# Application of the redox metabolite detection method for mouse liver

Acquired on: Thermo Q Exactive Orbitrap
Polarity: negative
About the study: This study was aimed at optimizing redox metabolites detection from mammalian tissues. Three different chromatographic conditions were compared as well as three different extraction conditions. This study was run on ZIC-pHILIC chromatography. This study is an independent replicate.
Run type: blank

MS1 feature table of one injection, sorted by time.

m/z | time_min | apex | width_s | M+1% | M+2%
206.047 | 1.21 | 2.1e4 | 6 | - | -
439.113 | 1.21 | 2.0e4 | 8 | - | -
341.180 | 1.21 | 1.8e4 | 6 | - | -
321.174 | 1.21 | 1.8e4 | 6 | - | -
136.974 | 1.21 | 1.7e4 | 18 | - | -
166.087 | 1.21 | 1.6e4 | 14 | - | -
313.175 | 1.21 | 1.6e4 | 5 | - | -
162.960 | 1.24 | 2.6e4 | 27 | - | -
179.071 | 1.24 | 2.2e4 | 26 | - | -
241.056 | 1.24 | 1.6e4 | 6 | - | -
126.020 | 1.26 | 2.1e4 | 9 | - | -
160.949 | 1.26 | 2.1e4 | 11 | - | -
193.087 | 1.26 | 2.0e4 | 6 | - | -
299.259 | 1.26 | 1.8e4 | 9 | - | -
113.097 | 1.29 | 2.4e4 | 51 | - | -
77.970 | 1.29 | 2.4e4 | 9 | - | -
310.902 | 1.29 | 1.9e4 | 8 | - | -
203.869 | 1.29 | 1.9e4 | 9 | - | -
292.192 | 1.29 | 1.8e4 | 5 | - | -
339.327 | 1.29 | 1.7e4 | 9 | - | -
114.056 | 1.29 | 1.7e4 | 18 | - | -
168.050 | 1.29 | 1.7e4 | 8 | - | -
125.900 | 1.31 | 7.9e4 | 9 | - | -
172.106 | 1.31 | 2.8e4 | 18 | - | -
240.059 | 1.31 | 2.3e4 | 18 | - | -
161.046 | 1.31 | 2.3e4 | 18 | - | -
235.954 | 1.31 | 2.3e4 | 9 | - | -
178.096 | 1.31 | 2.2e4 | 26 | - | -
224.878 | 1.31 | 1.8e4 | 5 | - | -
109.077 | 1.31 | 1.8e4 | 11 | - | -
165.056 | 1.34 | 2.3e4 | 41 | - | -
221.155 | 1.34 | 2.1e4 | 18 | - | -
205.087 | 1.34 | 1.9e4 | 15 | - | -
132.030 | 1.34 | 1.8e4 | 11 | - | -
210.932 | 1.34 | 1.6e4 | 6 | - | -
132.982 | 1.36 | 3.6e4 | 20 | - | -
116.072 | 1.36 | 3.5e4 | 249 | - | -
153.031 | 1.36 | 2.6e4 | 14 | - | -
139.015 | 1.36 | 2.4e4 | 18 | - | -
222.077 | 1.36 | 2.4e4 | 9 | - | -
149.995 | 1.36 | 2.3e4 | 26 | - | -
241.056 | 1.36 | 2.0e4 | 9 | - | -
197.987 | 1.36 | 1.9e4 | 11 | - | -
230.986 | 1.36 | 1.9e4 | 6 | - | -
195.139 | 1.36 | 1.6e4 | 6 | - | -
116.043 | 1.39 | 2.0e4 | 8 | - | -
295.207 | 1.39 | 1.8e4 | 14 | - | -
125.900 | 1.41 | 9.2e4 | 9 | - | -
496.274 | 1.41 | 6.2e4 | 3 | - | -
624.972 | 1.41 | 5.6e4 | 5 | - | -
478.263 | 1.41 | 3.0e4 | 5 | - | -
201.077 | 1.41 | 2.7e4 | 59 | - | -
197.118 | 1.41 | 2.7e4 | 17 | - | -
512.269 | 1.41 | 2.4e4 | 5 | - | -
100.040 | 1.41 | 2.3e4 | 68 | - | -
903.945 | 1.41 | 2.2e4 | 12 | - | -
161.036 | 1.41 | 2.1e4 | 17 | - | -
257.925 | 1.41 | 2.0e4 | 8 | - | -
257.981 | 1.41 | 1.6e4 | 5 | - | -
280.207 | 1.41 | 1.6e4 | 6 | - | -
524.975 | 1.43 | 6.7e4 | 5 | - | -
424.982 | 1.43 | 3.1e4 | 3 | - | -
153.992 | 1.44 | 3.0e4 | 33 | - | -
90.934 | 1.44 | 2.7e4 | 9 | - | -
198.004 | 1.44 | 2.4e4 | 12 | - | -
162.020 | 1.44 | 2.4e4 | 8 | - | -
139.040 | 1.44 | 2.3e4 | 32 | - | -
188.093 | 1.44 | 2.2e4 | 15 | - | -
90.010 | 1.44 | 2.0e4 | 8 | - | -
206.163 | 1.44 | 1.8e4 | 8 | - | -
153.056 | 1.46 | 2.5e4 | 47 | - | -
290.987 | 1.46 | 2.4e4 | 6 | - | -
213.143 | 1.46 | 2.4e4 | 21 | - | -
166.044 | 1.46 | 2.3e4 | 11 | - | -
178.051 | 1.46 | 1.8e4 | 9 | - | -
145.087 | 1.49 | 3.6e4 | 66 | - | -
167.071 | 1.49 | 3.2e4 | 54 | - | -
134.973 | 1.49 | 3.1e4 | 45 | - | -
211.170 | 1.49 | 1.9e4 | 12 | - | -
140.035 | 1.51 | 3.1e4 | 29 | - | -
283.256 | 1.51 | 2.8e4 | 18 | - | -
225.150 | 1.51 | 2.5e4 | 12 | - | -
238.870 | 1.51 | 2.4e4 | 14 | - | -
220.936 | 1.51 | 1.9e4 | 8 | - | -
373.064 | 1.51 | 1.8e4 | 24 | - | -
116.035 | 1.51 | 1.7e4 | 15 | - | -
421.227 | 1.53 | 2.3e4 | 5 | - | -
524.975 | 1.54 | 8.3e4 | 3 | - | -
248.080 | 1.54 | 4.7e4 | 6 | - | -
499.149 | 1.54 | 4.1e4 | 3 | - | -
242.176 | 1.54 | 3.3e4 | 5 | - | -
164.035 | 1.54 | 3.0e4 | 50 | - | -
197.082 | 1.54 | 2.8e4 | 41 | - | -
109.041 | 1.54 | 2.6e4 | 20 | - | -
236.096 | 1.54 | 2.5e4 | 11 | - | -
465.305 | 1.54 | 2.4e4 | 20 | - | -
130.993 | 1.54 | 2.3e4 | 17 | - | -
257.981 | 1.54 | 2.0e4 | 3 | - | -
228.075 | 1.54 | 2.0e4 | 6 | - | -
297.280 | 1.54 | 1.9e4 | 9 | - | -
280.983 | 1.54 | 1.9e4 | 3 | - | -
251.096 | 1.54 | 1.7e4 | 24 | - | -
323.169 | 1.54 | 1.6e4 | 11 | - | -
310.178 | 1.54 | 1.6e4 | 6 | - | -
277.145 | 1.54 | 1.6e4 | 3 | - | -
168.050 | 1.56 | 2.4e4 | 11 | - | -
140.072 | 1.56 | 1.7e4 | 6 | - | -
114.020 | 1.59 | 4.0e4 | 30 | - | -
221.182 | 1.59 | 3.9e4 | 9 | - | -
113.097 | 1.59 | 2.6e4 | 29 | - | -
156.139 | 1.59 | 2.4e4 | 24 | - | -
132.030 | 1.59 | 2.2e4 | 9 | - | -
152.043 | 1.59 | 1.9e4 | 26 | - | -
94.977 | 1.61 | 2.7e4 | 9 | - | -
197.097 | 1.61 | 2.2e4 | 14 | - | -
213.016 | 1.61 | 1.9e4 | 6 | - | -
192.103 | 1.61 | 1.7e4 | 9 | - | -
112.004 | 1.61 | 1.6e4 | 9 | - | -
394.965 | 1.63 | 9.1e4 | 5 | - | -
311.296 | 1.64 | 3.1e4 | 3 | - | -
198.004 | 1.64 | 2.1e4 | 11 | - | -
102.064 | 1.64 | 2.0e4 | 9 | - | -
162.960 | 1.67 | 3.8e4 | 15 | - | -
184.968 | 1.67 | 2.8e4 | 50 | - | -
139.015 | 1.67 | 2.4e4 | 12 | - | -
803.952 | 1.67 | 2.3e4 | 17 | - | -
221.020 | 1.67 | 2.3e4 | 6 | - | -
175.025 | 1.67 | 2.3e4 | 6 | - | -
280.903 | 1.67 | 1.9e4 | 15 | - | -
72.993 | 1.67 | 1.7e4 | 6 | - | -
94.038 | 1.67 | 1.7e4 | 6 | - | -
94.030 | 1.69 | 2.8e4 | 21 | - | -
86.025 | 1.69 | 2.0e4 | 9 | - | -
310.902 | 1.69 | 1.7e4 | 9 | - | -
125.900 | 1.72 | 7.3e4 | 15 | - | -
167.038 | 1.72 | 3.8e4 | 29 | - | -
132.982 | 1.72 | 2.6e4 | 15 | - | -
188.093 | 1.72 | 2.0e4 | 11 | - | -
235.954 | 1.72 | 1.9e4 | 6 | - | -
293.143 | 1.72 | 1.9e4 | 9 | - | -
126.020 | 1.72 | 1.9e4 | 14 | - | -
353.201 | 1.74 | 9.7e4 | 4 | - | -
242.176 | 1.74 | 5.6e4 | 5 | - | -
499.150 | 1.74 | 5.6e4 | 4 | - | -
269.212 | 1.74 | 4.9e4 | 5 | 23 | -
323.169 | 1.74 | 4.7e4 | 3 | - | -
397.227 | 1.74 | 4.4e4 | 5 | - | -
341.180 | 1.74 | 4.4e4 | 5 | - | -
170.833 | 1.74 | 4.4e4 | 6 | - | -
337.206 | 1.74 | 4.2e4 | 9 | - | -
409.167 | 1.74 | 3.9e4 | 5 | - | -
485.134 | 1.74 | 3.8e4 | 5 | - | -
321.211 | 1.74 | 3.8e4 | 5 | - | -
439.113 | 1.74 | 3.7e4 | 5 | - | -
353.216 | 1.74 | 3.6e4 | 4 | - | -
327.164 | 1.74 | 3.5e4 | 3 | - | -
132.930 | 1.74 | 3.4e4 | 24 | - | -
336.328 | 1.74 | 3.4e4 | 8 | - | -
395.152 | 1.74 | 3.1e4 | 5 | - | -
92.025 | 1.74 | 2.9e4 | 23 | - | -
355.196 | 1.74 | 2.9e4 | 3 | - | -
337.185 | 1.74 | 2.8e4 | 5 | - | -
332.174 | 1.74 | 2.7e4 | 5 | - | -
279.163 | 1.74 | 2.6e4 | 3 | - | -
180.034 | 1.74 | 2.6e4 | 26 | - | -
381.232 | 1.74 | 2.6e4 | 5 | - | -
271.228 | 1.74 | 2.3e4 | 8 | - | -
137.061 | 1.74 | 2.1e4 | 9 | - | -
179.072 | 1.74 | 2.0e4 | 14 | - | -
295.138 | 1.74 | 2.0e4 | 6 | - | -
137.987 | 1.74 | 2.0e4 | 8 | - | -
429.033 | 1.74 | 1.9e4 | 9 | - | -
280.207 | 1.74 | 1.8e4 | 11 | - | -
285.271 | 1.74 | 1.7e4 | 6 | - | -
116.035 | 1.74 | 1.7e4 | 11 | - | -
307.195 | 1.74 | 1.6e4 | 6 | - | -
441.253 | 1.74 | 1.6e4 | 5 | - | -
83.050 | 1.74 | 1.6e4 | 6 | - | -
513.165 | 1.76 | 3.1e4 | 6 | - | -
155.002 | 1.77 | 8.4e4 | 57 | - | -
216.830 | 1.77 | 3.0e4 | 26 | - | -
94.984 | 1.77 | 3.0e4 | 8 | - | -
321.174 | 1.77 | 2.4e4 | 6 | - | -
220.936 | 1.77 | 2.4e4 | 11 | - | -
161.046 | 1.77 | 2.4e4 | 35 | - | -
268.236 | 1.77 | 2.3e4 | 9 | - | -
214.189 | 1.77 | 2.3e4 | 20 | - | -
172.106 | 1.77 | 2.2e4 | 15 | - | -
98.972 | 1.77 | 2.2e4 | 9 | - | -
206.047 | 1.77 | 2.2e4 | 14 | - | -
275.168 | 1.77 | 1.8e4 | 9 | - | -
116.043 | 1.77 | 1.8e4 | 12 | - | -
466.989 | 1.77 | 1.6e4 | 3 | - | -
257.982 | 1.79 | 3.1e4 | 3 | - | -
162.960 | 1.79 | 2.9e4 | 12 | - | -
108.046 | 1.79 | 2.5e4 | 14 | - | -
140.035 | 1.79 | 2.3e4 | 9 | - | -
197.987 | 1.79 | 2.3e4 | 6 | - | -
221.155 | 1.79 | 2.2e4 | 12 | - | -
215.093 | 1.79 | 2.2e4 | 17 | - | -
136.974 | 1.79 | 1.9e4 | 11 | - | -
187.134 | 1.79 | 1.7e4 | 6 | - | -
241.181 | 1.79 | 1.7e4 | 8 | - | -
315.058 | 1.79 | 1.7e4 | 12 | - | -
221.082 | 1.79 | 1.7e4 | 5 | - | -
181.026 | 1.82 | 2.3e4 | 8 | - | -
126.092 | 1.82 | 2.2e4 | 11 | - | -
241.056 | 1.82 | 2.1e4 | 11 | - | -
137.097 | 1.82 | 1.9e4 | 21 | - | -
267.160 | 1.82 | 1.9e4 | 15 | - | -
490.411 | 1.82 | 1.8e4 | 6 | - | -
251.202 | 1.82 | 1.7e4 | 5 | - | -
188.093 | 1.82 | 1.7e4 | 9 | - | -
269.139 | 1.82 | 1.7e4 | 5 | - | -
298.943 | 1.84 | 2.7e4 | 8 | - | -
221.020 | 1.84 | 1.6e4 | 9 | - | -
514.284 | 1.87 | 8.9e4 | 3 | - | -
125.900 | 1.87 | 6.8e4 | 6 | - | -
624.972 | 1.87 | 3.9e4 | 6 | - | -
93.001 | 1.87 | 3.3e4 | 124 | - | -
90.028 | 1.87 | 2.4e4 | 42 | - | -
179.035 | 1.87 | 2.3e4 | 21 | - | -
165.031 | 1.87 | 2.2e4 | 8 | - | -
239.129 | 1.87 | 2.2e4 | 35 | - | -
123.020 | 1.87 | 1.8e4 | 9 | - | -
280.903 | 1.87 | 1.8e4 | 9 | - | -
389.077 | 1.87 | 1.7e4 | 6 | - | -
200.986 | 1.87 | 1.6e4 | 6 | - | -
175.025 | 1.87 | 1.6e4 | 8 | - | -
197.118 | 1.89 | 3.1e4 | 18 | - | -
238.128 | 1.89 | 2.7e4 | 15 | - | -
90.934 | 1.89 | 2.2e4 | 15 | - | -
124.004 | 1.89 | 1.7e4 | 12 | - | -
313.079 | 1.91 | 5.0e4 | 18 | 32 | 21
93.019 | 1.92 | 3.5e4 | 30 | - | -
167.071 | 1.92 | 2.8e4 | 23 | - | -
167.038 | 1.92 | 2.5e4 | 9 | - | -
130.993 | 1.92 | 2.5e4 | 14 | - | -
134.090 | 1.92 | 2.1e4 | 9 | - | -
151.051 | 1.92 | 1.7e4 | 17 | - | -
139.077 | 1.94 | 3.0e4 | 56 | - | -
166.044 | 1.94 | 2.0e4 | 11 | - | -
297.280 | 1.96 | 1.6e4 | 8 | - | -
248.080 | 1.97 | 4.5e4 | 5 | - | -
341.196 | 1.97 | 2.9e4 | 9 | - | -
224.028 | 1.99 | 1.9e4 | 17 | - | -
125.900 | 1.99 | 8.6e4 | 11 | - | -
225.796 | 1.99 | 3.8e4 | 5 | - | -
524.975 | 1.99 | 3.2e4 | 6 | - | -
235.954 | 1.99 | 2.4e4 | 9 | - | -
140.035 | 1.99 | 2.3e4 | 15 | - | -
179.072 | 1.99 | 2.2e4 | 6 | - | -
269.139 | 1.99 | 1.9e4 | 5 | - | -
175.025 | 1.99 | 1.7e4 | 6 | - | -
313.931 | 1.99 | 1.7e4 | 15 | - | -
241.145 | 2.02 | 7.3e4 | 12 | - | -
153.997 | 2.02 | 7.3e4 | 9 | - | -
514.284 | 2.02 | 5.8e4 | 5 | - | -
112.040 | 2.02 | 3.2e4 | 51 | - | -
197.987 | 2.02 | 2.4e4 | 11 | - | -
424.982 | 2.02 | 2.3e4 | 5 | - | -
496.274 | 2.02 | 2.0e4 | 12 | - | -
94.030 | 2.02 | 1.9e4 | 9 | - | -
234.150 | 2.02 | 1.8e4 | 5 | - | -
247.036 | 2.02 | 1.7e4 | 5 | - | -
624.971 | 2.04 | 5.0e4 | 6 | - | -
96.970 | 2.04 | 3.0e4 | 24 | - | -
213.150 | 2.04 | 2.6e4 | 71 | - | -
123.009 | 2.04 | 2.4e4 | 14 | - | -
132.929 | 2.04 | 2.3e4 | 44 | - | -
215.093 | 2.04 | 2.0e4 | 11 | - | -
152.043 | 2.04 | 1.9e4 | 9 | - | -
234.872 | 2.04 | 1.8e4 | 12 | - | -
170.082 | 2.04 | 1.8e4 | 36 | - | -
169.992 | 2.04 | 1.7e4 | 9 | - | -
309.280 | 2.07 | 2.9e4 | 6 | - | -
149.024 | 2.07 | 2.8e4 | 27 | - | -
207.139 | 2.07 | 2.7e4 | 42 | - | -
139.040 | 2.07 | 2.0e4 | 21 | - | -
183.968 | 2.07 | 2.0e4 | 15 | - | -
168.050 | 2.07 | 1.8e4 | 9 | - | -
167.058 | 2.07 | 1.7e4 | 11 | - | -
132.030 | 2.07 | 1.7e4 | 6 | - | -
163.004 | 2.07 | 1.7e4 | 6 | - | -
124.004 | 2.07 | 1.6e4 | 9 | - | -
294.135 | 2.09 | 2.6e4 | 17 | - | -
221.021 | 2.09 | 1.6e4 | 9 | - | -
197.097 | 2.12 | 2.2e4 | 12 | - | -
154.051 | 2.12 | 1.9e4 | 14 | - | -
188.093 | 2.12 | 1.9e4 | 15 | - | -
99.009 | 2.14 | 1.0e5 | 15 | - | -
125.900 | 2.14 | 7.3e4 | 11 | - | -
221.801 | 2.14 | 5.2e4 | 3 | - | -
204.971 | 2.14 | 2.9e4 | 51 | - | -
132.982 | 2.14 | 2.6e4 | 17 | - | -
167.038 | 2.14 | 2.5e4 | 23 | - | -
120.045 | 2.14 | 2.4e4 | 29 | - | -
364.991 | 2.14 | 2.3e4 | 5 | - | -
251.096 | 2.14 | 1.8e4 | 14 | - | -
433.028 | 2.14 | 1.8e4 | 5 | - | -
197.987 | 2.14 | 1.8e4 | 9 | - | -
257.981 | 2.14 | 1.7e4 | 5 | - | -
213.077 | 2.14 | 1.6e4 | 11 | - | -
514.284 | 2.16 | 5.1e4 | 4 | 34 | -
153.992 | 2.17 | 2.7e4 | 33 | - | -
237.871 | 2.17 | 2.2e4 | 6 | - | -
165.031 | 2.17 | 2.1e4 | 6 | - | -
196.025 | 2.17 | 2.1e4 | 9 | - | -
181.026 | 2.17 | 2.0e4 | 21 | - | -
206.047 | 2.17 | 1.7e4 | 6 | - | -
280.983 | 2.17 | 1.7e4 | 6 | - | -
72.970 | 2.19 | 2.7e4 | 9 | - | -
165.056 | 2.19 | 2.5e4 | 32 | - | -
167.071 | 2.19 | 2.4e4 | 20 | - | -
197.082 | 2.19 | 2.2e4 | 14 | - | -
211.170 | 2.19 | 2.1e4 | 18 | - | -
358.881 | 2.19 | 1.8e4 | 30 | - | -
128.997 | 2.19 | 1.8e4 | 18 | - | -
155.947 | 2.19 | 1.8e4 | 8 | - | -
90.934 | 2.19 | 1.7e4 | 17 | - | -
336.870 | 2.19 | 1.6e4 | 3 | - | -
206.163 | 2.22 | 2.4e4 | 9 | - | -
122.036 | 2.22 | 1.6e4 | 6 | - | -
421.227 | 2.24 | 2.6e4 | 5 | - | -
94.977 | 2.24 | 2.4e4 | 14 | - | -
366.941 | 2.24 | 2.4e4 | 18 | - | -
248.080 | 2.24 | 2.4e4 | 6 | - | -
179.035 | 2.24 | 2.1e4 | 12 | - | -
130.993 | 2.24 | 2.0e4 | 15 | - | -
240.059 | 2.24 | 1.9e4 | 19 | - | -
128.072 | 2.24 | 1.8e4 | 11 | - | -
139.999 | 2.24 | 1.7e4 | 8 | - | -
134.090 | 2.24 | 1.7e4 | 17 | - | -
353.216 | 2.24 | 1.7e4 | 5 | - | -
126.020 | 2.24 | 1.6e4 | 8 | - | -
194.989 | 2.24 | 1.6e4 | 6 | - | -
125.900 | 2.27 | 8.0e4 | 6 | - | -
225.796 | 2.27 | 2.9e4 | 6 | - | -
130.096 | 2.27 | 2.5e4 | 66 | - | -
173.046 | 2.27 | 2.1e4 | 27 | - | -
158.090 | 2.27 | 2.0e4 | 8 | - | -
137.061 | 2.27 | 1.9e4 | 6 | - | -
193.087 | 2.27 | 1.8e4 | 9 | - | -
490.411 | 2.27 | 1.8e4 | 6 | - | -
90.010 | 2.27 | 1.7e4 | 14 | - | -
307.265 | 2.27 | 1.7e4 | 17 | - | -
169.992 | 2.27 | 1.7e4 | 6 | - | -
92.025 | 2.29 | 2.5e4 | 11 | - | -
624.971 | 2.29 | 2.4e4 | 5 | - | -
214.189 | 2.29 | 2.2e4 | 20 | - | -
139.040 | 2.29 | 2.2e4 | 11 | - | -
166.051 | 2.29 | 2.0e4 | 71 | - | -
395.969 | 2.29 | 2.0e4 | 3 | - | -
236.979 | 2.29 | 1.7e4 | 3 | - | -
99.009 | 2.32 | 9.0e4 | 8 | - | -
168.030 | 2.32 | 2.3e4 | 29 | - | -
197.118 | 2.32 | 2.2e4 | 15 | - | -
192.103 | 2.32 | 2.2e4 | 27 | - | -
126.092 | 2.32 | 1.9e4 | 35 | - | -
186.158 | 2.32 | 1.9e4 | 8 | - | -
109.077 | 2.32 | 1.7e4 | 12 | - | -
123.009 | 2.34 | 2.8e4 | 42 | - | -
112.999 | 2.34 | 1.8e4 | 6 | - | -
177.056 | 2.34 | 1.8e4 | 8 | - | -
224.028 | 2.34 | 1.8e4 | 6 | - | -
175.025 | 2.34 | 1.7e4 | 8 | - | -
259.955 | 2.34 | 1.6e4 | 5 | - | -
116.043 | 2.34 | 1.6e4 | 8 | - | -
72.970 | 2.37 | 2.3e4 | 6 | - | -
137.987 | 2.37 | 2.2e4 | 26 | - | -
153.031 | 2.37 | 1.8e4 | 8 | - | -
206.163 | 2.39 | 2.1e4 | 12 | - | -
395.390 | 2.39 | 1.7e4 | 17 | - | -
248.080 | 2.42 | 3.5e4 | 6 | - | -
283.256 | 2.42 | 2.6e4 | 15 | - | -
167.058 | 2.42 | 2.3e4 | 29 | - | -
121.066 | 2.42 | 1.9e4 | 20 | - | -
188.093 | 2.42 | 1.8e4 | 6 | - | -
126.056 | 2.42 | 1.7e4 | 9 | - | -
223.077 | 2.44 | 3.8e4 | 3 | - | -
172.106 | 2.44 | 2.5e4 | 30 | - | -
196.025 | 2.44 | 2.5e4 | 18 | - | -
187.134 | 2.44 | 2.5e4 | 24 | - | -
313.931 | 2.44 | 2.4e4 | 5 | - | -
122.036 | 2.44 | 2.2e4 | 11 | - | -
267.160 | 2.44 | 1.8e4 | 8 | - | -
162.020 | 2.47 | 2.1e4 | 9 | - | -
140.035 | 2.47 | 2.0e4 | 23 | - | -
102.064 | 2.47 | 1.7e4 | 6 | - | -
275.169 | 2.47 | 1.7e4 | 8 | - | -
394.966 | 2.49 | 8.1e4 | 5 | - | -
485.134 | 2.49 | 1.9e4 | 11 | - | -
125.900 | 2.49 | 5.4e4 | 8 | - | -
149.995 | 2.49 | 2.8e4 | 60 | - | -
201.077 | 2.49 | 2.7e4 | 30 | - | -
138.942 | 2.49 | 2.6e4 | 112 | - | -
205.832 | 2.49 | 2.3e4 | 45 | - | -
164.035 | 2.49 | 2.2e4 | 12 | - | -
136.974 | 2.49 | 2.1e4 | 12 | - | -
139.015 | 2.49 | 2.0e4 | 21 | - | -
